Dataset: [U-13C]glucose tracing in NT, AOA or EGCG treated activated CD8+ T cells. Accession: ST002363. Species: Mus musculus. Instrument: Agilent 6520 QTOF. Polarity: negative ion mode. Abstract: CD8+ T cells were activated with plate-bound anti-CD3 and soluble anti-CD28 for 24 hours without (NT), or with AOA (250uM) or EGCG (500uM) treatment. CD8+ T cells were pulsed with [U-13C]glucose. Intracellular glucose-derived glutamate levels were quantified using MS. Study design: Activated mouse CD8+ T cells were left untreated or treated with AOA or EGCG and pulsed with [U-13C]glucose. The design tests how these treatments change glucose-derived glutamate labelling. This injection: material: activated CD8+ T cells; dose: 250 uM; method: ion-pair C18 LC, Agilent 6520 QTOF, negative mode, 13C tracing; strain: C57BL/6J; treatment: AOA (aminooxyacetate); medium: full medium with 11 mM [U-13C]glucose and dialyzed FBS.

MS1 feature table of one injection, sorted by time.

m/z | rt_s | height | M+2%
194.993 | 97 | 4.3e3 | -
191.011 | 97 | 2.5e3 | -
264.995 | 97 | 2.5e3 | -
159.006 | 97 | 2.4e3 | -
207.001 | 97 | 2.0e3 | -
383.007 | 97 | 1.6e3 | -
242.996 | 97 | 1.4e3 | -
146.023 | 97 | 1.2e3 | -
162.998 | 98 | 4.5e3 | -
185.083 | 98 | 2.1e3 | -
142.992 | 98 | 1.4e3 | -
417.005 | 98 | 1.7e3 | -
254.030 | 98 | 1.6e3 | -
463.015 | 98 | 1.4e3 | -
101.001 | 98 | 1.3e3 | -
319.001 | 98 | 2.6e3 | -
278.994 | 98 | 1.8e3 | -
236.996 | 98 | 1.7e3 | -
252.999 | 98 | 1.7e3 | -
187.001 | 99 | 1.6e3 | -
175.000 | 99 | 1.9e3 | -
198.995 | 99 | 2.0e3 | -
281.000 | 99 | 1.9e3 | -
310.999 | 99 | 1.4e3 | -
491.005 | 99 | 1.4e3 | -
246.999 | 99 | 2.0e3 | -
509.010 | 99 | 1.3e3 | -
119.035 | 100 | 2.2e3 | -
427.004 | 100 | 1.6e3 | -
744.954 | 100 | 1.5e3 | -
630.965 | 100 | 3.1e3 | -
694.959 | 100 | 2.3e3 | -
580.970 | 100 | 4.4e3 | -
423.005 | 100 | 3.6e3 | -
324.999 | 100 | 2.7e3 | -
455.008 | 100 | 2.5e3 | -
473.005 | 100 | 1.9e3 | -
395.003 | 100 | 1.9e3 | -
207.001 | 100 | 1.9e3 | -
471.004 | 100 | 1.5e3 | -
463.008 | 100 | 1.5e3 | -
216.998 | 100 | 1.2e3 | -
274.995 | 101 | 3.9e3 | -
405.010 | 101 | 3.6e3 | -
356.999 | 101 | 2.9e3 | -
408.997 | 101 | 2.8e3 | -
280.995 | 101 | 2.8e3 | -
305.009 | 101 | 2.7e3 | -
353.003 | 101 | 2.6e3 | -
351.003 | 101 | 2.6e3 | -
441.000 | 101 | 2.6e3 | -
303.004 | 101 | 2.5e3 | -
345.001 | 101 | 2.5e3 | -
431.003 | 101 | 2.3e3 | -
435.007 | 101 | 2.3e3 | -
313.002 | 101 | 2.2e3 | -
385.004 | 101 | 2.1e3 | -
399.008 | 101 | 1.9e3 | -
407.001 | 101 | 1.9e3 | -
201.000 | 101 | 1.8e3 | -
363.009 | 101 | 1.7e3 | -
335.006 | 101 | 1.7e3 | -
329.000 | 101 | 1.6e3 | -
479.015 | 101 | 1.6e3 | -
349.003 | 101 | 1.5e3 | -
220.997 | 101 | 1.5e3 | -
311.003 | 101 | 1.5e3 | -
278.999 | 101 | 1.4e3 | -
429.011 | 101 | 1.3e3 | -
499.016 | 101 | 1.2e3 | -
513.014 | 101 | 1.2e3 | -
511.011 | 101 | 1.1e3 | -
355.009 | 101 | 4.3e3 | -
230.990 | 101 | 4.1e3 | -
242.989 | 101 | 3.7e3 | -
376.996 | 101 | 3.6e3 | -
318.999 | 101 | 3.6e3 | -
256.996 | 101 | 3.5e3 | -
321.006 | 101 | 3.3e3 | -
289.004 | 101 | 3.2e3 | -
371.004 | 101 | 3.0e3 | -
301.004 | 101 | 3.0e3 | -
192.992 | 101 | 3.0e3 | -
287.003 | 101 | 2.8e3 | -
401.008 | 101 | 2.6e3 | -
417.010 | 101 | 2.3e3 | -
236.999 | 101 | 2.2e3 | -
433.010 | 101 | 2.1e3 | -
251.006 | 101 | 2.0e3 | -
365.010 | 101 | 1.7e3 | -
397.010 | 101 | 1.6e3 | -
233.001 | 101 | 1.6e3 | -
103.021 | 101 | 1.4e3 | -
211.000 | 101 | 1.4e3 | -
491.012 | 101 | 1.3e3 | -
271.007 | 101 | 1.8e3 | -
253.006 | 101 | 1.5e3 | -
473.280 | 101 | 1.4e3 | -
151.022 | 101 | 1.3e3 | -
212.998 | 101 | 2.1e3 | -
